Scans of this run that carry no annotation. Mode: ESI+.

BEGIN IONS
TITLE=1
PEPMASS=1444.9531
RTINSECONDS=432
341.3142 1
342.3070 1
464.3138 3
480.3309 1
482.2571 3
482.3265 100
483.3300 27
484.3383 3
504.3058 1
963.4818 1
963.6478 26
964.6570 15
965.6570 5
END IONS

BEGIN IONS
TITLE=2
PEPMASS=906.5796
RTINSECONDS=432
216.0683 6
239.1415 5
266.9896 5
310.3090 14
313.2841 4
341.3002 89
342.3057 13
343.3012 5
421.2375 5
421.2763 9
464.3084 25
465.3143 18
482.2616 7
482.3189 100
483.3272 23
484.3232 17
END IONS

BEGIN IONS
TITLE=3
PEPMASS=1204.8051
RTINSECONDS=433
464.3352 2
482.3192 100
483.3267 24
484.3273 5
504.2835 2
505.3037 3
646.3431 2
963.6290 33
964.4456 2
964.6537 11
965.5049 2
965.6226 4
966.6462 2
END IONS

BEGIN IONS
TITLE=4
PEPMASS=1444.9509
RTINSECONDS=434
184.0773 2
482.3288 76
483.3319 21
484.3317 4
504.3018 2
524.3538 2
963.4165 2
963.6468 100
964.4481 2
964.5360 4
964.6529 55
964.7746 2
965.6570 13
966.6314 2
1444.9528 6
END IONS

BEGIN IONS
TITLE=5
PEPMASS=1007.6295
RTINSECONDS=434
184.0722 100
185.0749 6
341.3033 18
342.3039 7
421.2673 3
464.3091 9
465.3052 4
482.3205 50
483.3237 14
522.3497 5
523.3635 3
524.3677 92
525.2808 2
525.3701 39
526.2889 15
526.3702 5
527.2917 5
546.3513 3
END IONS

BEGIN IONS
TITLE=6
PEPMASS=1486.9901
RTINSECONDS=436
184.0695 8
185.0761 3
482.2281 3
482.2783 5
482.3249 24
484.3330 4
504.2962 5
522.3655 7
524.3677 100
525.3643 22
526.3495 5
526.3739 6
963.6402 3
1005.6602 6
1007.5991 5
END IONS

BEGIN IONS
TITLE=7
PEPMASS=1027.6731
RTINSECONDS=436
184.0785 17
464.2791 6
482.3178 9
487.2762 7
504.3019 20
505.2996 15
546.2723 12
546.3552 100
547.3500 36
548.2936 11
548.3615 6
549.3830 7
END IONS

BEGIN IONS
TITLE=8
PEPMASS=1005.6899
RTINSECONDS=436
184.0279 4
184.0796 76
184.1197 9
185.0801 3
341.3150 9
482.2837 3
482.3347 21
482.4102 4
483.3334 3
504.3378 2
522.3408 3
522.3836 4
524.3868 100
524.5128 7
525.3889 28
525.5184 3
526.3073 10
526.3962 7
END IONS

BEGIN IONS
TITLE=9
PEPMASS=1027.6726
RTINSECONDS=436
104.1041 13
184.0743 36
487.2765 9
504.2407 8
504.3015 24
505.3112 11
524.3682 13
527.2404 6
539.1472 5
544.3281 5
546.3531 100
547.3516 26
548.2601 6
548.3021 7
548.3627 7
549.2888 11
670.2047 6
END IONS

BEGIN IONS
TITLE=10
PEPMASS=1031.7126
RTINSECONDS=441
104.1058 15
184.0729 13
446.8253 1
506.3334 2
508.3279 3
524.1587 6
524.2203 10
524.3629 100
525.2206 2
525.2968 8
525.3699 31
526.2818 2
526.3640 9
527.3704 2
546.3117 5
546.3557 4
547.3203 2
547.3528 3
END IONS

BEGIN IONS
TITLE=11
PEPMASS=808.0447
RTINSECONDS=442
104.0897 5
104.1074 19
184.0752 13
187.1045 4
422.2418 4
487.2367 5
487.2768 9
488.3096 4
489.2599 4
524.3754 12
524.5690 3
546.2469 5
546.3522 100
547.2814 6
547.3546 23
548.3680 11
805.5475 8
END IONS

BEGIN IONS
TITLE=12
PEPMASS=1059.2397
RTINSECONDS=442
184.0726 3
482.3127 4
524.2549 5
524.3765 100
524.6063 3
525.3231 3
525.3823 24
526.3861 5
546.3543 32
547.3512 14
548.3344 4
1047.6113 5
1047.7522 46
1048.7535 22
1049.7410 13
END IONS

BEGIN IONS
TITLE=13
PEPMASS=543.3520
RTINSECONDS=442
86.0951 2
104.1068 50
105.1104 2
146.9784 6
184.0722 2
341.3017 5
355.3178 4
356.3232 3
435.2840 1
487.2176 4
487.2769 100
488.2793 13
506.3679 1
543.3483 1
END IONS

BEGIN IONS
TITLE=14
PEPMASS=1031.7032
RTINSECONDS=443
78.9352 1
104.1069 10
184.0715 13
310.7994 1
437.2865 1
506.3602 6
524.3095 8
524.3671 100
525.1895 1
525.2396 2
525.3056 3
525.3707 19
526.3162 1
526.3727 7
526.8513 2
546.2938 3
546.3468 8
547.3575 6
END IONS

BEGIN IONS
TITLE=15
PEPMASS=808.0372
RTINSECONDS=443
104.1084 38
184.0715 6
487.2784 22
488.2727 9
524.3623 6
546.3547 100
547.3508 18
548.3730 5
END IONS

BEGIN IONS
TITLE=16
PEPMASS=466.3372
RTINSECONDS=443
85.0286 7
95.0964 5
103.0386 4
105.0455 4
109.1088 4
131.0907 5
137.1350 4
144.1073 4
155.0138 16
165.0250 4
184.0797 12
198.0553 4
201.0171 5
203.0014 5
218.1729 4
294.3174 100
295.3193 29
312.3306 24
END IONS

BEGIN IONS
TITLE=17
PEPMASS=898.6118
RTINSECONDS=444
86.1034 1
104.1087 20
487.1979 2
487.2811 22
488.2742 3
489.2900 2
544.3578 1
546.3560 100
547.2109 2
547.3588 32
548.3654 5
END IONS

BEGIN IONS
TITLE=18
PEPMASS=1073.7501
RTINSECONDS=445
104.1069 34
146.9790 4
184.0727 12
487.2816 8
524.3786 13
525.3823 10
526.3745 7
539.3797 3
546.3010 13
546.3536 100
547.3071 7
547.3563 45
548.3489 6
550.3903 10
551.3959 6
1069.7271 11
1070.7200 21
1071.7457 7
END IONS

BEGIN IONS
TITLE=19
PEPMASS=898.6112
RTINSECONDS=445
104.1081 24
105.1127 2
146.9810 1
487.2781 28
488.2832 8
489.2876 2
546.3489 100
547.3550 30
548.3566 7
END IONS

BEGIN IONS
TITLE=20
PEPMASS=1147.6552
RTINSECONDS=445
104.1069 17
184.0686 6
185.1001 3
524.2817 4
524.3693 100
525.3721 20
526.3661 6
546.3006 5
546.3484 7
594.4101 3
1070.7368 4
END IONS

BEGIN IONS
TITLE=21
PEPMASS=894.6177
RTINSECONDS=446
86.0989 2
104.1076 26
146.9831 1
487.2794 20
488.2881 2
518.3098 1
524.3719 1
546.2485 4
546.2986 7
546.3509 100
547.3547 16
548.3672 4
555.1571 1
END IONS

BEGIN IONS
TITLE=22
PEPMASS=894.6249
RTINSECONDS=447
105.1139 5
119.0357 4
487.2786 21
488.2820 6
524.2857 4
544.3336 7
546.3490 100
547.3569 16
END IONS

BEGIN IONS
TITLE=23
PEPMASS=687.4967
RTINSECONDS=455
146.1012 5
157.0832 7
184.0681 13
213.0134 5
233.1989 5
237.2199 14
245.0393 5
257.0685 5
310.2135 5
311.2513 10
377.2359 11
385.1805 5
450.2921 6
451.2820 5
687.4969 100
END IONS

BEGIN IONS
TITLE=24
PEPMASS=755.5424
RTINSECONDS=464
184.0741 4
377.2670 19
378.2718 4
401.2668 100
402.2698 26
403.2755 4
END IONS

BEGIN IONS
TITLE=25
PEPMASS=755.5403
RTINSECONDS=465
184.0744 4
377.2711 11
378.2730 3
401.2718 100
402.2743 26
403.2809 3
END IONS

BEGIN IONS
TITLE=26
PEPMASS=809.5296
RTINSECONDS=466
112.9997 5
133.0851 4
169.0400 6
184.0752 55
185.0761 5
190.9997 6
314.2732 4
377.2766 5
401.2685 27
431.1817 9
431.2552 100
432.2596 18
433.2296 7
433.2787 29
453.2434 8
456.2675 5
457.2601 5
458.2791 5
END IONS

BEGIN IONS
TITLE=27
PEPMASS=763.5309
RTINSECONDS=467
97.0971 5
112.9992 16
136.1058 3
168.9880 5
169.0247 57
184.0377 8
184.0706 100
185.0769 13
187.0062 4
187.0333 10
203.1708 4
246.1971 3
287.2363 3
297.2645 6
335.1674 4
409.2505 6
760.5753 3
763.5289 16
END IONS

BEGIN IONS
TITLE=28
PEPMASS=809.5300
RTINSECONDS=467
184.0747 100
191.0165 6
313.2730 10
377.2687 11
401.2644 8
402.2689 11
417.1119 6
431.2496 69
432.2567 21
433.2659 14
434.2423 7
453.1750 7
453.2419 19
454.2262 6
457.2715 29
458.2823 9
459.2550 10
459.2914 7
END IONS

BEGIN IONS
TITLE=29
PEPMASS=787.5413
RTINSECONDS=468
80.9498 14
86.0972 6
112.9899 8
112.9990 9
135.1130 8
169.0191 35
169.0312 30
184.0742 88
187.0373 20
337.2666 7
339.2828 5
377.2686 12
409.2934 7
431.2574 100
432.2628 25
433.2801 18
434.2745 8
437.1989 7
END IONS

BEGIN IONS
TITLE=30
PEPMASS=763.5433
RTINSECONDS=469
113.0004 25
125.0052 3
136.0454 3
169.0292 60
184.0260 3
184.0778 100
185.0783 11
186.0775 4
187.0413 13
269.2395 3
297.2710 4
297.3138 3
335.1790 5
404.2948 3
408.2566 3
409.2862 12
410.2789 4
763.5533 8
END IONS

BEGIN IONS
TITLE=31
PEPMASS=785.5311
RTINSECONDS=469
113.0002 6
169.0257 18
184.0179 7
184.0694 81
185.0760 10
306.1179 6
377.2621 19
378.2678 10
379.2777 5
427.2781 27
428.2655 16
429.2837 9
431.1533 6
431.2420 100
432.2479 35
433.2013 6
433.2638 41
434.2554 9
END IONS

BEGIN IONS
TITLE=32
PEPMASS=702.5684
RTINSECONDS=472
137.1447 3
184.0708 59
185.0751 9
226.0170 4
347.1845 6
347.2469 5
348.1920 4
348.2845 100
349.2889 20
350.2865 4
351.2523 7
377.2641 41
378.2686 14
379.2676 3
END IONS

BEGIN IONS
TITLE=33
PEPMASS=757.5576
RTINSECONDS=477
98.9717 2
146.9808 3
184.0730 100
185.0762 5
291.2797 2
377.2639 67
378.1477 2
378.2662 17
379.2717 2
401.2581 2
401.2871 3
403.2814 84
403.8559 2
404.2307 2
404.2834 17
479.2505 3
481.2738 2
755.5634 3
END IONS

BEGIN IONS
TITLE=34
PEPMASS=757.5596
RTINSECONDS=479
86.1002 2
124.9997 3
175.1490 1
184.0735 100
185.0485 2
185.0801 4
375.2570 2
377.2687 38
378.2143 2
378.2605 10
379.2245 2
379.2753 1
403.2806 30
404.2967 7
405.2808 1
481.2597 4
573.4904 2
754.5280 2
END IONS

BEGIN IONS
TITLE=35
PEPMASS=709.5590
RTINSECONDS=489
184.0820 2
351.2401 2
353.1443 1
353.1833 6
353.2639 100
354.2032 3
354.2694 20
355.2621 3
377.1825 2
377.2159 3
377.2688 21
378.2690 8
379.2799 88
380.2827 18
381.2779 3
382.3043 1
383.1658 2
END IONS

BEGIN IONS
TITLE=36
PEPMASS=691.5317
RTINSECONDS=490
81.9075 5
120.0756 5
123.9972 4
124.9979 4
130.0867 4
141.0953 4
173.0134 5
184.0723 100
185.0049 4
334.2443 4
353.2598 6
361.2729 5
363.2815 49
364.2357 7
364.2887 13
379.2496 5
453.2864 5
691.5269 32
END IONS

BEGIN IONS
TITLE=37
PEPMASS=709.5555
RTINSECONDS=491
353.2642 100
354.2677 20
355.2715 3
377.2654 3
379.2792 73
380.2827 18
381.2864 2
END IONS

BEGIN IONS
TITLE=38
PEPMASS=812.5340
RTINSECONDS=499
169.0235 22
184.0735 100
185.0732 7
186.0766 7
265.2514 8
341.3058 11
349.1919 5
351.1970 7
357.2924 7
365.1758 15
380.1585 5
399.1844 20
423.1856 6
423.2118 5
424.2267 5
441.1940 5
459.2812 5
810.6033 5
END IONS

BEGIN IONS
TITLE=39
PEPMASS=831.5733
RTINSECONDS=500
134.9834 3
184.0754 100
185.0709 2
250.0296 2
342.2819 3
379.2814 4
379.3180 3
431.1835 3
433.2112 3
473.2791 3
475.2876 37
476.2285 3
476.2961 13
477.2767 3
478.2816 3
696.0867 3
725.4131 3
END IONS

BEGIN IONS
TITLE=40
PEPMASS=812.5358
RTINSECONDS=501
169.0279 16
184.0412 7
184.0734 100
185.0764 5
197.9577 5
247.2409 5
265.2504 12
329.0696 5
341.3016 16
365.1786 5
379.1531 5
379.2742 7
399.1841 9
403.1884 5
415.1844 5
435.2834 8
436.2938 6
459.2771 6
END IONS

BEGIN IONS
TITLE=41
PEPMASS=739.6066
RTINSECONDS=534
129.0914 2
184.0480 2
184.0760 31
185.0813 3
319.2451 2
332.2850 2
379.2708 9
380.2864 5
381.2975 100
382.2954 15
383.3097 8
384.8417 2
END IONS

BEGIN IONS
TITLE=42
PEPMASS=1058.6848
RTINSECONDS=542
282.2879 8
536.5200 6
537.4863 6
554.5062 19
555.5212 15
572.5198 100
573.5256 42
581.1699 5
702.2299 6
END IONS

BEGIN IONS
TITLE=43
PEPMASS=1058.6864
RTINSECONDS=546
272.2520 3
282.2690 4
282.2922 6
301.2975 3
536.4814 3
554.4043 4
554.5082 18
555.5101 10
572.5174 100
572.6511 2
573.5203 33
573.6260 2
574.4615 3
574.5180 8
713.1033 2
727.1610 2
734.5437 3
735.5588 2
END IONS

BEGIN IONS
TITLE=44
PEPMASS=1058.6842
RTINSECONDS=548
145.0521 4
149.1248 4
163.0502 3
272.2584 4
282.2592 5
305.9524 3
319.3366 3
457.0475 3
554.5210 18
554.6011 5
555.5089 11
572.3027 3
572.5294 100
573.5498 38
574.5468 6
574.6434 3
734.6116 3
735.6843 4
END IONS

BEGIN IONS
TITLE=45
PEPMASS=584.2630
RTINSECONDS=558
211.0840 2
213.1002 4
224.1016 2
227.1148 7
253.1345 2
257.1321 2
268.1147 2
269.0973 4
271.1081 6
271.1505 3
272.1251 2
285.1248 3
286.1298 30
287.1348 8
297.1211 2
299.1401 100
300.1436 18
584.2698 2
END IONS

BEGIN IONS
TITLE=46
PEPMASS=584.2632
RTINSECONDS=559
211.0858 5
215.1150 4
224.1054 3
227.1194 15
253.1013 9
258.0914 4
271.1097 7
286.0897 4
286.1288 64
287.1390 13
297.1207 9
299.1000 8
299.1390 100
300.1429 22
301.1370 4
525.2379 4
569.2267 5
584.2615 3
END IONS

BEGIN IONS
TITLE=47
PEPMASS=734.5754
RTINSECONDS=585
184.0733 100
185.0787 16
264.2682 11
265.2598 9
272.2594 10
282.2439 12
282.2759 54
283.2811 18
300.2706 8
300.2960 13
301.2943 8
311.2545 12
536.5034 13
554.4991 50
555.5092 21
572.5136 14
597.4500 9
597.4835 14
END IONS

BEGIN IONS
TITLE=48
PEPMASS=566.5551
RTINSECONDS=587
106.0760 4
121.1102 4
143.0845 5
159.1172 4
163.1136 4
211.1579 5
236.2402 4
252.2747 10
264.2686 100
265.2722 20
266.2778 4
281.2909 4
282.2801 52
283.2818 5
299.3037 9
310.3114 27
311.3117 8
327.3423 5
END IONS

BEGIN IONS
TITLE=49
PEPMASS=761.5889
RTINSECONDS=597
99.0506 4
120.9676 4
164.0065 13
184.0726 100
185.0783 8
275.1789 4
355.2799 4
458.2720 3
619.4725 4
621.4982 8
622.4893 4
623.5036 12
624.5168 4
625.5221 4
719.4490 4
757.5751 4
758.5602 14
759.5724 9
END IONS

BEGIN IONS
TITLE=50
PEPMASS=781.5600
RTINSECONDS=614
132.1039 8
146.9829 9
167.0560 10
184.0712 100
185.0721 7
223.0575 32
225.0312 6
225.0548 16
285.0040 9
300.0469 6
300.0663 9
355.0699 11
356.0670 12
357.0590 21
358.0706 11
361.0193 10
373.0966 12
431.0895 7
END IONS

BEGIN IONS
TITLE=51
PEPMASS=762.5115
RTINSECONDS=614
134.1044 4
147.1005 5
163.9827 5
164.0117 14
184.0747 100
185.0817 12
203.1834 5
234.1966 5
245.2282 5
337.2527 9
339.2907 6
444.2829 5
621.4734 5
623.5090 15
624.5182 12
625.5197 6
719.4693 7
760.5813 5
END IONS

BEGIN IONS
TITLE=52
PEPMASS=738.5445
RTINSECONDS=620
117.0660 1
126.0245 1
184.0768 3
200.8886 1
203.1832 3
231.1814 1
269.2254 1
283.2842 3
300.2844 2
311.2743 1
313.2754 2
434.1835 1
536.4999 1
554.4971 1
597.4841 3
599.5002 5
600.5046 2
738.5499 100
END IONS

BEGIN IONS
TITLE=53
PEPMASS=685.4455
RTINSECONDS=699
495.2377 2
495.2783 2
496.2632 2
498.2685 2
552.3676 2
553.3580 2
562.9634 2
576.9581 2
608.3951 2
665.4685 2
685.4418 100
END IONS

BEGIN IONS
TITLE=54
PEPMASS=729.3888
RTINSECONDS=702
175.0325 4
184.0864 3
611.2814 4
613.4866 17
614.4799 5
648.9318 3
664.4424 3
685.3568 19
685.4395 100
686.4399 90
687.3898 5
687.4478 14
END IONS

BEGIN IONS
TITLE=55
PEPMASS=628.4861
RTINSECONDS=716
179.0632 7
223.0587 5
356.0901 7
560.1326 5
560.4037 9
560.4985 100
561.4373 8
561.5084 45
562.5048 13
END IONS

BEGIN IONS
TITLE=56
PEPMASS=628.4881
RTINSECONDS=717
264.2598 10
302.2291 4
560.4974 100
561.4301 4
561.4971 27
562.5114 12
END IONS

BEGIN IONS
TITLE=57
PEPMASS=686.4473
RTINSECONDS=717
150.0235 5
560.5009 100
561.4985 24
686.4518 10
END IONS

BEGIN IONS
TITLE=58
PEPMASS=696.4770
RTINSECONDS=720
132.9881 6
148.9296 6
361.2674 5
560.4329 15
560.4964 100
561.5105 46
562.4981 16
END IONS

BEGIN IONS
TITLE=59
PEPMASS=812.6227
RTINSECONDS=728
166.0924 5
208.8969 5
216.9124 6
218.9106 5
264.2750 5
560.4999 8
679.3975 5
810.5770 5
810.6323 6
812.6127 100
END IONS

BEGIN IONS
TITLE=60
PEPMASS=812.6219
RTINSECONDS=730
135.0124 6
176.0628 5
208.8867 7
215.0390 5
265.2760 4
270.9865 4
282.2726 5
351.2234 6
746.5701 4
752.5356 4
812.6287 100
END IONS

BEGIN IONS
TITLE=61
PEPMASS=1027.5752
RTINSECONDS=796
285.2379 8
359.2683 8
361.2701 100
362.2803 37
363.2624 7
385.2134 13
385.2693 97
386.2829 34
387.2939 42
388.3003 13
502.1637 10
502.2287 14
502.2876 35
503.2817 13
526.2969 34
527.2907 24
528.2939 25
528.3373 16
END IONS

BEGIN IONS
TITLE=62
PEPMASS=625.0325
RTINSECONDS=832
287.9443 2
291.9341 2
331.9500 3
393.9716 2
413.9799 3
415.9808 3
455.9872 3
475.9974 5
476.9939 1
477.9915 7
478.9916 2
539.9163 2
540.0103 19
541.0121 3
558.0165 5
622.0302 100
622.9513 3
623.0358 30
END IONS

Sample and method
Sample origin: Mus musculus
MS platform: maXis
Preparation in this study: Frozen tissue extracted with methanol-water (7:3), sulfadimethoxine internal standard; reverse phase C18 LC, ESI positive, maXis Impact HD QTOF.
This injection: treatment: vehicle gavage; background: antibiotic treated (ampicillin, vancomycin, neomycin, metronidazole); extract: methanol-water (7:3); material: colon; health: healthy; method: C18 reverse phase, ESI positive, maXis Impact HD
Title: Antibiotic Mice All Tissue
Tags: Antibiotics, Bile Acids, Mice tissue
Accession: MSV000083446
